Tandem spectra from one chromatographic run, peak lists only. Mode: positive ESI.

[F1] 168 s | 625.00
91.0545:0.09
112.1125:0.06
115.0541:0.11
120.0810:0.16
138.0551:0.08
142.0651:0.05
144.0801:0.07
147.0443:0.10
170.0598:0.07
172.0717:0.13
201.0470:0.06
233.0271:0.06
261.1312:1.00
262.1349:0.13
273.0947:0.10
275.1106:0.18
279.0931:0.07
407.1888:0.05

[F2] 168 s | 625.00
91.0547:0.09
112.1123:0.05
115.0540:0.08
120.0809:0.16
138.0556:0.07
144.0805:0.06
147.0444:0.09
172.0721:0.12
201.0472:0.06
217.1036:0.06
233.0272:0.06
259.0736:0.06
261.1315:1.00
262.1355:0.13
273.0951:0.10
275.1109:0.24
279.0939:0.07
407.1888:0.05

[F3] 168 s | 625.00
91.0545:0.07
115.0538:0.07
120.0808:0.15
138.0561:0.05
144.0802:0.06
147.0446:0.08
172.0721:0.11
201.0472:0.06
217.1043:0.08
233.0279:0.04
259.0721:0.05
261.1314:1.00
262.1355:0.12
273.0947:0.10
275.1110:0.32
279.0943:0.07
407.1894:0.05
473.1575:0.05

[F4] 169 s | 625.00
91.0547:0.05
115.0543:0.04
120.0810:0.13
136.0625:0.10
144.0807:0.05
162.0416:0.08
172.0720:0.10
217.1030:0.06
259.0726:0.05
261.1316:1.00
262.1352:0.12
273.0953:0.10
275.1109:0.27
279.0942:0.05
281.0994:0.06
325.0930:0.04
407.1890:0.04
473.1559:0.04

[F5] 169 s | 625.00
91.0547:0.04
115.0543:0.05
120.0810:0.13
136.0630:0.08
144.0806:0.05
162.0417:0.06
172.0722:0.09
201.0483:0.04
217.1034:0.04
259.0716:0.05
261.1316:1.00
262.1353:0.12
273.0951:0.08
275.1110:0.16
279.0930:0.05
281.0997:0.06
325.0942:0.05
407.1888:0.04

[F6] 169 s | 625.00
115.0536:0.04
120.0811:0.12
136.0629:0.04
144.0805:0.05
162.0421:0.04
172.0721:0.08
201.0481:0.04
259.0723:0.06
261.1316:1.00
261.2953:0.04
262.1347:0.12
273.0947:0.06
275.1107:0.07
279.0937:0.04
281.0994:0.03
281.1484:0.04
325.0936:0.05
407.1893:0.03

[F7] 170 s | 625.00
115.0538:0.04
120.0808:0.10
144.0804:0.05
172.0719:0.06
201.0467:0.03
259.0723:0.06
261.1316:1.00
261.2950:0.04
262.1350:0.13
273.0947:0.03
279.0931:0.04
281.1485:0.03
325.0936:0.06
407.1887:0.03

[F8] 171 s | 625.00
115.0542:0.04
120.0809:0.12
144.0804:0.09
172.0719:0.06
259.0724:0.03
261.1317:1.00
261.2950:0.04
262.1347:0.13
277.0985:0.03
279.0945:0.03
325.0940:0.03

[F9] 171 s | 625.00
91.0543:0.04
100.0760:0.07
114.0916:0.04
115.0543:0.06
120.0810:0.18
143.0737:0.04
144.0807:0.13
172.0719:0.09
201.0470:0.04
228.1593:0.05
257.1498:0.04
261.1317:1.00
261.2955:0.04
262.1350:0.12
273.0949:0.05
279.0934:0.05
281.1487:0.05
407.1887:0.05

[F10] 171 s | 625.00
100.0761:0.14
114.0916:0.09
115.0542:0.12
120.0812:0.42
144.0808:0.22
146.0817:0.08
166.0865:0.08
172.0721:0.20
173.0581:0.08
201.0471:0.09
228.1602:0.13
257.1494:0.08
261.1316:1.00
262.1350:0.12
273.0940:0.11
279.0941:0.10
281.1487:0.13
407.1891:0.10

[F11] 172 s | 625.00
91.0543:0.15
100.0760:0.23
114.0915:0.15
115.0545:0.21
120.0812:1.00
144.0807:0.27
155.0455:0.14
166.0865:0.18
172.0721:0.38
186.0914:0.14
201.0481:0.17
228.1596:0.21
257.1501:0.18
261.1314:0.68
273.0955:0.19
279.0941:0.21
281.1486:0.28
407.1887:0.20

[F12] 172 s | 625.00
91.0545:0.12
100.0763:0.12
103.0546:0.13
115.0537:0.14
120.0812:1.00
144.0813:0.12
166.0866:0.20
172.0721:0.25
186.0908:0.14
201.0472:0.13
232.0978:0.11
257.1501:0.18
261.1310:0.20
273.0946:0.11
279.0947:0.16
281.1489:0.23
393.2467:0.11
407.1891:0.16

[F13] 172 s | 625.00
84.0451:0.11
91.0549:0.09
103.0542:0.12
115.0537:0.10
120.0811:1.00
121.0840:0.10
166.0863:0.19
172.0722:0.17
186.0909:0.14
201.0473:0.10
232.0975:0.09
257.1496:0.17
273.0939:0.07
279.0939:0.12
281.1479:0.14
295.1288:0.10
393.2473:0.09
407.1889:0.11

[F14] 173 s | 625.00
84.0449:0.11
91.0546:0.07
103.0544:0.13
115.0537:0.10
120.0812:1.00
121.0838:0.09
166.0861:0.19
172.0719:0.15
186.0912:0.13
201.0472:0.09
232.0975:0.09
257.1498:0.20
273.0941:0.08
279.0942:0.10
281.1483:0.15
295.1288:0.10
393.2470:0.09
407.1884:0.10

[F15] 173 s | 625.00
84.0447:0.11
103.0545:0.14
114.0918:0.11
115.0535:0.12
120.0810:1.00
121.0836:0.10
166.0863:0.20
172.0719:0.20
186.0912:0.14
201.0473:0.11
232.0978:0.09
257.1498:0.24
273.0945:0.09
279.0935:0.12
281.1477:0.23
295.1287:0.10
393.2472:0.13
407.1888:0.14

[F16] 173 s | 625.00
84.9602:0.15
91.0545:0.14
103.0543:0.13
114.0921:0.23
115.0541:0.21
120.0812:1.00
138.0555:0.13
166.0863:0.22
172.0721:0.34
186.0905:0.13
201.0477:0.21
204.9809:0.13
257.1500:0.27
273.0946:0.16
279.0944:0.25
281.1477:0.51
393.2477:0.24
407.1896:0.20

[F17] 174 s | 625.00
84.9601:0.22
91.0550:0.24
114.0922:0.36
115.0541:0.40
120.0810:1.00
158.0966:0.28
166.0867:0.22
172.0723:0.64
201.0474:0.35
204.9810:0.39
257.1503:0.25
273.0954:0.30
279.0948:0.42
281.1479:0.85
393.2474:0.47
407.1896:0.42
455.1163:0.22
615.1951:0.23

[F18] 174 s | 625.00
84.9603:0.34
91.0550:0.39
112.1129:0.33
114.0919:0.45
115.0541:0.61
120.0811:0.75
121.0291:0.35
149.0245:0.33
158.0961:0.60
172.0720:0.97
201.0478:0.50
204.9817:0.94
273.0955:0.49
279.0939:0.52
281.1479:1.00
393.2471:0.81
407.1875:0.67
455.1182:0.40

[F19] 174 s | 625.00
91.0546:0.35
115.0544:0.65
120.0812:0.44
121.0295:0.38
138.0557:0.28
149.0233:0.31
158.0965:0.70
160.9916:0.29
169.0764:0.31
172.0722:0.81
201.0479:0.48
204.9815:1.00
273.0952:0.56
279.0945:0.52
281.1491:0.63
393.2473:0.73
407.1891:0.57
455.1173:0.37

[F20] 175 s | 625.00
55.0544:0.46
65.0386:0.41
70.0653:0.42
77.0388:0.54
84.9601:0.88
91.0545:0.59
112.1126:0.44
115.0547:0.71
121.0291:0.42
158.0967:1.00
172.0721:0.85
201.0474:0.41
204.9816:0.90
273.0953:0.73
279.0938:0.48
281.1492:0.48
393.2485:0.75
407.1902:0.52

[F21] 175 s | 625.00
84.9602:0.33
91.0548:0.36
115.0541:0.74
127.0410:0.30
142.0646:0.30
143.0729:0.36
158.0968:1.00
169.0760:0.35
170.0601:0.32
172.0720:0.87
201.0477:0.45
204.9809:0.53
273.0944:0.72
279.0940:0.48
281.1477:0.35
393.2469:0.75
407.1893:0.51
455.1165:0.37

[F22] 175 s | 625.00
91.0541:0.32
96.0447:0.34
115.0545:0.71
127.0402:0.28
143.0748:0.39
158.0965:1.00
169.0751:0.29
170.0601:0.30
172.0725:0.76
201.0477:0.39
213.0671:0.28
273.0950:0.65
279.0945:0.41
281.1478:0.28
283.1088:0.40
393.2477:0.71
407.1899:0.43
455.1158:0.34

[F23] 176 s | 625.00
84.9600:0.32
91.0548:0.36
96.0446:0.38
115.0545:0.68
142.0654:0.28
143.0735:0.37
158.0965:1.00
169.0761:0.33
170.0602:0.27
172.0720:0.71
201.0480:0.34
273.0946:0.50
279.0938:0.42
281.1481:0.27
283.1079:0.50
393.2473:0.65
407.1893:0.39
455.1165:0.30

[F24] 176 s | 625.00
84.9601:0.24
91.0548:0.34
96.0450:0.34
115.0539:0.65
142.0654:0.25
143.0737:0.34
158.0968:1.00
169.0764:0.30
170.0604:0.28
172.0725:0.61
201.0478:0.28
273.0942:0.35
279.0936:0.38
281.1465:0.24
283.1079:0.42
393.2466:0.52
407.1886:0.35
455.1156:0.28

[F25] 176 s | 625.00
91.0545:0.32
96.0454:0.26
115.0544:0.66
142.0646:0.25
143.0740:0.36
158.0965:1.00
169.0763:0.31
170.0614:0.33
172.0720:0.57
201.0485:0.32
213.0662:0.30
259.0716:0.25
273.0947:0.30
279.0935:0.31
283.1077:0.29
393.2477:0.49
407.1905:0.32
455.1163:0.31

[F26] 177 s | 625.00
84.9602:0.27
91.0547:0.36
115.0544:0.85
142.0641:0.33
143.0738:0.39
158.0965:1.00
169.0766:0.37
170.0611:0.44
172.0719:0.61
201.0482:0.32
213.0665:0.54
259.0722:0.41
273.0941:0.29
279.0936:0.34
281.1468:0.29
393.2471:0.46
407.1893:0.28
455.1163:0.36

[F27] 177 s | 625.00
84.9601:0.27
91.0543:0.36
115.0544:1.00
142.0648:0.42
143.0737:0.31
158.0967:0.88
169.0763:0.40
170.0611:0.60
172.0724:0.62
198.0563:0.28
201.0481:0.31
213.0665:0.74
259.0723:0.61
279.0945:0.34
281.1469:0.31
393.2473:0.43
407.1891:0.26
455.1167:0.36

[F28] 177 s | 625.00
84.9602:0.24
91.0547:0.38
115.0546:1.00
140.0484:0.24
142.0655:0.46
147.0460:0.34
158.0966:0.49
169.0758:0.42
170.0609:0.69
172.0723:0.53
198.0555:0.28
201.0488:0.28
213.0661:0.75
259.0717:0.59
279.0938:0.27
281.1470:0.29
393.2472:0.35
455.1167:0.37

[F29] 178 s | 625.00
84.9601:0.25
91.0546:0.40
115.0544:1.00
140.0488:0.28
142.0656:0.50
147.0463:0.51
158.0967:0.34
169.0759:0.48
170.0610:0.75
172.0721:0.53
198.0556:0.24
201.0487:0.31
213.0664:0.65
259.0723:0.48
279.0940:0.32
281.1469:0.31
393.2468:0.31
455.1166:0.40

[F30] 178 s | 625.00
84.9599:0.29
91.0542:0.49
115.0541:1.00
127.0397:0.30
142.0652:0.44
147.0459:0.62
158.0960:0.27
169.0762:0.62
170.0606:0.68
172.0721:0.62
201.0482:0.31
213.0664:0.46
259.0718:0.38
279.0944:0.33
281.1480:0.36
319.1365:0.28
393.2466:0.35
455.1166:0.52

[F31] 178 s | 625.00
84.9598:0.34
91.0544:0.60
115.0542:1.00
127.0406:0.50
138.0554:0.37
142.0640:0.40
147.0464:0.81
169.0760:0.73
170.0608:0.67
172.0720:0.83
201.0484:0.50
213.0665:0.37
279.0939:0.47
281.1469:0.63
319.1360:0.45
393.2473:0.53
407.1888:0.36
455.1161:0.88

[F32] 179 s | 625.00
84.9601:0.42
91.0546:0.54
114.0919:0.39
115.0544:0.71
127.0410:0.56
138.0558:0.44
147.0478:0.77
169.0758:0.78
170.0608:0.37
172.0723:0.91
201.0490:0.42
279.0949:0.46
281.1478:0.93
319.1365:0.51
366.2004:0.41
393.2471:0.50
407.1881:0.38
455.1165:1.00

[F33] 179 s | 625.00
84.9605:0.31
91.0547:0.34
114.0918:0.43
115.0541:0.41
127.0402:0.44
138.0555:0.47
147.0475:0.43
169.0762:0.59
172.0724:0.66
201.0485:0.42
279.0936:0.39
281.1479:1.00
319.1365:0.43
345.1502:0.29
366.1991:0.33
393.2473:0.42
451.2146:0.27
455.1167:0.76

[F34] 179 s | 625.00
84.9599:0.25
91.0543:0.23
114.0919:0.41
115.0534:0.26
127.0405:0.36
138.0563:0.39
169.0760:0.47
172.0724:0.51
201.0477:0.29
279.0946:0.34
281.1483:1.00
305.1574:0.20
319.1371:0.43
345.1517:0.28
366.1998:0.24
393.2475:0.37
451.2143:0.20
455.1163:0.66

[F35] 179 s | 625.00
84.9602:0.28
91.0545:0.24
114.0921:0.40
127.0412:0.39
138.0552:0.40
147.0514:0.36
169.0762:0.46
172.0724:0.63
201.0491:0.30
279.0943:0.33
281.1482:1.00
305.1580:0.26
319.1371:0.55
345.1517:0.31
366.1990:0.26
393.2479:0.44
451.2146:0.27
455.1165:0.78

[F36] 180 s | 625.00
84.9596:0.35
91.0537:0.29
114.0917:0.36
115.0532:0.29
127.0413:0.51
138.0551:0.43
169.0758:0.42
172.0722:0.83
201.0472:0.42
279.0936:0.43
281.1479:0.91
305.1559:0.41
319.1367:0.80
345.1521:0.42
366.1996:0.32
393.2468:0.56
451.2145:0.33
455.1163:1.00

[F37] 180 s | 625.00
84.9603:0.37
91.0548:0.32
112.1122:0.32
127.0404:0.47
138.0560:0.40
147.0532:0.43
169.0761:0.31
172.0719:0.79
184.0730:0.33
201.0478:0.45
279.0934:0.49
281.1474:0.50
305.1562:0.54
319.1363:0.96
345.1517:0.41
393.2469:0.60
451.2139:0.39
455.1163:1.00

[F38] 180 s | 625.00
84.9603:0.31
91.0540:0.27
112.1122:0.27
127.0395:0.41
138.0553:0.26
147.0536:0.43
172.0720:0.79
184.0724:0.29
201.0478:0.36
261.1307:0.30
279.0934:0.42
281.1482:0.32
305.1564:0.62
319.1368:0.93
345.1510:0.33
393.2468:0.64
451.2153:0.35
455.1157:1.00

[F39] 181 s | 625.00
84.9601:0.31
91.0542:0.26
112.1126:0.28
127.0401:0.35
130.0509:0.28
138.0561:0.23
147.0549:0.47
172.0723:0.66
184.0741:0.30
201.0481:0.37
261.1317:0.27
279.0942:0.43
305.1571:0.72
319.1370:1.00
345.1515:0.23
393.2481:0.63
451.2145:0.32
455.1164:0.80

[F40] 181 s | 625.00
84.0447:0.26
84.9601:0.30
91.0545:0.25
100.1128:0.29
104.0504:0.24
127.0404:0.36
130.0505:0.47
147.0526:0.39
172.0723:0.62
184.0740:0.25
201.0481:0.33
261.1320:0.26
279.0948:0.36
305.1568:0.88
319.1369:1.00
393.2468:0.63
451.2135:0.33
455.1158:0.71

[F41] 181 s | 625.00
84.0446:0.41
84.9601:0.23
100.1124:0.38
127.0404:0.27
130.0506:0.72
138.0556:0.22
172.0722:0.50
188.0927:0.21
201.0473:0.25
212.1291:0.36
229.1536:0.24
261.1302:0.21
279.0926:0.30
305.1574:1.00
319.1372:0.87
393.2470:0.56
451.2151:0.27
455.1161:0.56

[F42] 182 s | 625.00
84.0448:0.53
84.9601:0.17
100.1126:0.44
112.1125:0.17
127.0408:0.21
130.0504:0.87
138.0558:0.21
172.0722:0.37
201.0480:0.20
212.1284:0.41
229.1537:0.24
261.1315:0.18
279.0933:0.21
305.1572:1.00
319.1366:0.62
393.2471:0.47
451.2150:0.22
455.1158:0.37

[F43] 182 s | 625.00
83.0861:0.13
84.0448:0.58
100.1128:0.49
127.0418:0.16
130.0506:1.00
138.0557:0.16
172.0726:0.26
183.1492:0.13
201.0478:0.17
212.1288:0.50
229.1550:0.27
279.0940:0.19
305.1576:0.91
306.1624:0.13
319.1368:0.46
393.2474:0.34
451.2151:0.17
455.1163:0.25

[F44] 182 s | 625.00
83.0858:0.12
84.0447:0.57
100.1124:0.46
127.0400:0.11
130.0504:1.00
138.0557:0.10
172.0722:0.18
183.1497:0.13
201.0475:0.10
212.1284:0.47
229.1550:0.27
279.0948:0.12
305.1575:0.84
306.1610:0.11
319.1363:0.34
393.2468:0.25
451.2143:0.11
455.1161:0.17

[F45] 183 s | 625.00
83.0858:0.13
84.0448:0.59
85.0298:0.11
100.1125:0.47
106.0655:0.10
127.0407:0.10
130.0505:1.00
172.0724:0.13
183.1494:0.13
212.1285:0.51
229.1544:0.28
279.0937:0.09
305.1570:0.80
306.1616:0.11
319.1367:0.29
393.2470:0.20
451.2149:0.10
455.1170:0.13

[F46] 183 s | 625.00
83.0858:0.12
84.0449:0.60
85.0299:0.11
100.1125:0.47
106.0656:0.10
127.0401:0.09
130.0505:1.00
172.0720:0.11
183.1497:0.14
212.1288:0.50
229.1549:0.28
279.0938:0.08
305.1576:0.83
306.1610:0.11
319.1370:0.27
393.2474:0.18
451.2143:0.09
455.1163:0.12

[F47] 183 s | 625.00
77.0390:0.08
83.0860:0.13
84.0448:0.58
85.0299:0.10
100.1125:0.47
106.0657:0.11
130.0504:1.00
172.0723:0.11
183.1496:0.13
212.1285:0.50
229.1546:0.26
279.0945:0.07
305.1576:0.89
306.1615:0.12
319.1366:0.23
393.2470:0.15
451.2145:0.08
455.1163:0.10

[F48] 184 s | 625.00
77.0390:0.08
83.0859:0.12
84.0449:0.58
85.0295:0.10
100.1125:0.45
106.0659:0.10
130.0504:1.00
172.0724:0.10
183.1495:0.12
212.1286:0.49
213.1303:0.07
229.1550:0.26
305.1574:0.99
306.1615:0.13
319.1369:0.19
393.2470:0.14
451.2152:0.08
455.1159:0.09

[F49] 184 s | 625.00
77.0391:0.08
83.0857:0.10
84.0448:0.55
85.0292:0.09
100.1125:0.43
102.0552:0.07
106.0658:0.10
130.0506:0.93
172.0718:0.09
183.1497:0.12
212.1289:0.45
229.1548:0.24
279.0938:0.07
305.1576:1.00
306.1611:0.13
319.1370:0.15
393.2473:0.12
451.2146:0.08

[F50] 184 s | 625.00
77.0390:0.06
83.0857:0.09
84.0447:0.45
85.0295:0.07
100.1126:0.37
102.0554:0.06
106.0654:0.08
130.0506:0.77
172.0724:0.08
183.1499:0.11
212.1289:0.39
213.1318:0.06
229.1551:0.21
305.1578:1.00
306.1618:0.14
319.1374:0.12
393.2477:0.10
451.2148:0.07

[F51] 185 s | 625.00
77.0390:0.06
83.0857:0.10
84.0447:0.50
85.0298:0.09
100.1123:0.39
102.0555:0.07
106.0652:0.08
130.0502:0.85
172.0720:0.08
183.1493:0.11
212.1284:0.42
213.1301:0.06
229.1548:0.23
305.1573:1.00
306.1613:0.13
319.1363:0.10
393.2472:0.10
451.2138:0.06

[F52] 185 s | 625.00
83.0859:0.11
84.0447:0.61
85.0291:0.09
100.1125:0.45
102.0554:0.08
106.0659:0.08
130.0502:1.00
131.0537:0.06
172.0723:0.07
183.1498:0.14
212.1287:0.49
213.1309:0.07
229.1550:0.26
305.1576:1.00
306.1617:0.12
319.1368:0.09
393.2472:0.09
451.2151:0.06

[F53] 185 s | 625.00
77.0390:0.05
83.0859:0.11
84.0448:0.58
85.0296:0.09
100.1124:0.44
102.0553:0.07
106.0655:0.07
130.0503:1.00
131.0530:0.06
183.1499:0.13
212.1286:0.50
213.1316:0.07
229.1550:0.25
305.1575:0.80
306.1614:0.10
319.1367:0.09
393.2473:0.07
451.2160:0.05

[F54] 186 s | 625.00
77.0388:0.06
83.0860:0.12
84.0448:0.57
85.0295:0.09
100.1125:0.45
102.0553:0.07
106.0658:0.09
130.0504:1.00
131.0539:0.06
172.0725:0.05
183.1498:0.13
212.1287:0.49
213.1316:0.07
229.1555:0.25
305.1577:0.79
306.1617:0.10
319.1374:0.09
393.2473:0.07

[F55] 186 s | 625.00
77.0390:0.08
83.0859:0.12
84.0447:0.58
85.0289:0.09
100.1124:0.46
102.0552:0.08
106.0654:0.12
130.0503:1.00
131.0535:0.06
183.1494:0.13
212.1283:0.50
213.1310:0.07
229.1551:0.25
305.1573:0.96
306.1613:0.13
319.1366:0.12
393.2466:0.09
495.2344:0.08

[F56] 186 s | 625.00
77.0390:0.07
83.0862:0.09
84.0449:0.39
85.0298:0.07
100.1125:0.30
106.0657:0.11
130.0504:0.68
172.0722:0.06
183.1496:0.09
212.1289:0.33
229.1552:0.18
305.1575:1.00
306.1616:0.13
319.1370:0.12
393.2472:0.09
451.2161:0.06
455.1174:0.06
495.2347:0.09

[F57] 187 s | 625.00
77.0392:0.06
83.0861:0.04
84.0448:0.20
100.1125:0.17
106.0657:0.07
127.0410:0.04
130.0508:0.36
172.0721:0.06
183.1503:0.05
212.1288:0.17
229.1546:0.10
305.1576:1.00
306.1613:0.13
319.1367:0.11
393.2469:0.10
451.2147:0.06
455.1158:0.06
495.2344:0.07

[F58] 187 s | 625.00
84.0448:0.09
100.1124:0.09
106.0658:0.04
130.0509:0.16
172.0716:0.06
184.0736:0.04
212.1288:0.08
229.1547:0.04
261.1318:0.04
279.0944:0.04
305.1577:1.00
305.3346:0.03
306.1619:0.14
319.1371:0.11
393.2473:0.11
451.2141:0.05
455.1171:0.06
495.2357:0.04

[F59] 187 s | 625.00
84.0450:0.04
91.0545:0.03
100.1124:0.05
127.0398:0.03
130.0516:0.08
172.0721:0.05
184.0737:0.04
201.0484:0.03
212.1292:0.04
261.1306:0.04
279.0942:0.03
305.1574:1.00
305.3345:0.03
306.1615:0.13
319.1364:0.14
393.2475:0.11
451.2142:0.04
455.1162:0.06

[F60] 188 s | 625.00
91.0543:0.04
100.1123:0.03
127.0399:0.03
130.0511:0.04
172.0720:0.05
184.0737:0.04
261.1313:0.06
279.0942:0.03
305.1575:1.00
305.3345:0.03
306.1611:0.13
319.1363:0.22
321.1321:0.03
358.2707:0.03
393.2471:0.12
451.2142:0.04
455.1169:0.06

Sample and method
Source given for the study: cover crops
Study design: Root exudates of 19 cover crop species grown hydroponically were profiled by LC-MS/MS in DIA mode. The design compares exudate chemistry across crop species, with three replicates per species plus QC, prep and water blanks.
Sample: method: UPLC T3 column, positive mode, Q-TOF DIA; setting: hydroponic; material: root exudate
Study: CoverCrop RootExudates LCMS/MS DIA
Accession: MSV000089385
